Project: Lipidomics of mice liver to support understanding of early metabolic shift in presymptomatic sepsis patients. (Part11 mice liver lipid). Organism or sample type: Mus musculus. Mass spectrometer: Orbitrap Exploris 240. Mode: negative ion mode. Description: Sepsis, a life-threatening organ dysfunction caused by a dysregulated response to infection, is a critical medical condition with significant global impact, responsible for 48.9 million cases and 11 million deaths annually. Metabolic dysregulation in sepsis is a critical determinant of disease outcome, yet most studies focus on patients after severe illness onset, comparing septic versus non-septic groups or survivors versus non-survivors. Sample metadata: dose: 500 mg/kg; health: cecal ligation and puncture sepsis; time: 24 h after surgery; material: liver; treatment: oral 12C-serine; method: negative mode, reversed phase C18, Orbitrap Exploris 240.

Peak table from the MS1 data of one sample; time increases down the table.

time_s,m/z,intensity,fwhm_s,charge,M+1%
631,919.496,1.4e5,17,-,-
631,955.460,1.4e5,18,-,-
631,981.466,1.3e5,17,-,-
631,326.188,6.9e4,13,-,-
631,905.521,6.0e4,14,-,-
631,948.456,1.3e5,16,-,-
631,960.472,7.9e4,12,1,75
631,967.492,5.8e4,13,-,-
631,1079.466,5.7e4,6,1,69
632,970.501,2.3e5,18,1,71
632,810.525,1.3e5,18,-,-
632,1022.448,1.0e5,19,1,70
632,894.485,8.1e4,7,-,-
632,1156.413,7.1e4,19,1,73
632,1110.418,6.3e4,10,1,69
632,976.452,5.6e4,9,-,-
632,649.513,5.2e4,9,-,-
633,1162.431,1.6e5,10,-,-
633,1100.460,1.5e5,9,-,-
633,970.438,1.4e5,18,1,59
633,956.455,1.0e5,18,-,-
633,888.469,1.0e5,16,-,-
633,872.493,9.7e4,16,-,-
633,1038.426,8.1e4,17,1,63
633,909.473,7.8e4,18,-,-
633,1146.452,6.3e4,5,-,-
633,1088.426,5.5e4,4,-,-
633,1048.445,1.1e5,18,1,74
633,1038.489,8.6e4,8,-,-
633,1224.399,6.9e4,18,-,-
633,1116.434,6.1e4,7,1,60
633,1168.449,5.1e4,7,1,75
633,1152.402,5.0e4,5,-,-
634,502.138,1.7e5,37,-,-
634,543.224,8.3e4,9,-,-
634,300.013,5.5e4,7,-,-
634,212.946,5.4e4,15,-,-
635,860.541,2.5e5,9,1,45
635,504.135,1.2e5,34,-,-
635,811.529,6.7e4,16,-,-
635,467.190,5.5e4,9,-,-
635,228.960,2.1e5,17,-,-
635,922.512,1.4e5,10,1,53
635,990.500,7.7e4,10,1,71
635,940.482,5.6e4,10,1,82
635,258.952,4.9e4,5,-,-
636,584.526,2.8e5,13,-,-
636,652.513,1.6e5,7,1,52
636,204.974,1.5e5,151,-,-
636,507.294,5.2e4,10,-,-
639,574.497,1.4e5,13,1,40
639,585.529,1.2e5,12,1,21
639,601.516,1.0e5,12,1,40
641,242.898,7.5e4,13,-,-
641,220.814,7.0e4,17,-,-
641,221.889,5.7e4,8,-,-
641,297.869,5.4e4,14,-,-
642,638.834,7.5e4,17,-,-
642,200.859,7.3e4,4,-,-
643,868.606,7.0e4,15,-,-
645,804.558,8.1e4,9,1,52
647,219.862,2.3e5,5,-,-
647,229.874,2.1e5,14,-,-
647,512.166,1.9e5,4,1,38
647,274.960,1.9e5,6,-,-
647,303.939,1.8e5,3,-,-
647,209.834,1.8e5,5,-,-
647,271.921,1.7e5,3,-,-
647,361.889,1.6e5,4,-,-
647,204.940,1.6e5,3,-,-
647,911.464,1.4e5,5,-,-
647,246.965,1.4e5,3,-,-
647,522.195,1.3e5,3,-,-
647,365.884,1.2e5,3,-,-
647,299.919,1.2e5,3,-,-
647,953.466,1.2e5,4,-,-
647,626.252,1.2e5,3,-,-
647,254.924,1.1e5,4,-,-
647,201.941,1.1e5,3,-,-
647,367.906,1.0e5,2,-,-
647,202.940,9.8e4,5,-,-
647,222.028,9.8e4,15,-,-
647,263.889,9.7e4,47,-,-
647,305.936,9.6e4,3,-,-
647,219.892,8.2e4,3,-,-
647,830.377,7.7e4,5,-,-
647,349.944,7.3e4,4,-,-
647,206.943,7.3e4,4,-,-
647,318.937,6.3e4,14,-,-
647,752.323,6.2e4,6,-,-
647,390.872,6.0e4,3,-,-
647,616.224,5.9e4,13,-,-
647,433.871,5.0e4,3,-,-
648,780.337,2.6e5,11,1,37
648,308.907,1.0e5,160,-,-
648,802.559,6.0e4,6,-,-
648,503.140,5.8e4,19,-,-
648,460.104,5.0e4,25,-,-
649,535.288,5.9e4,19,-,-
649,799.347,1.3e5,14,1,53
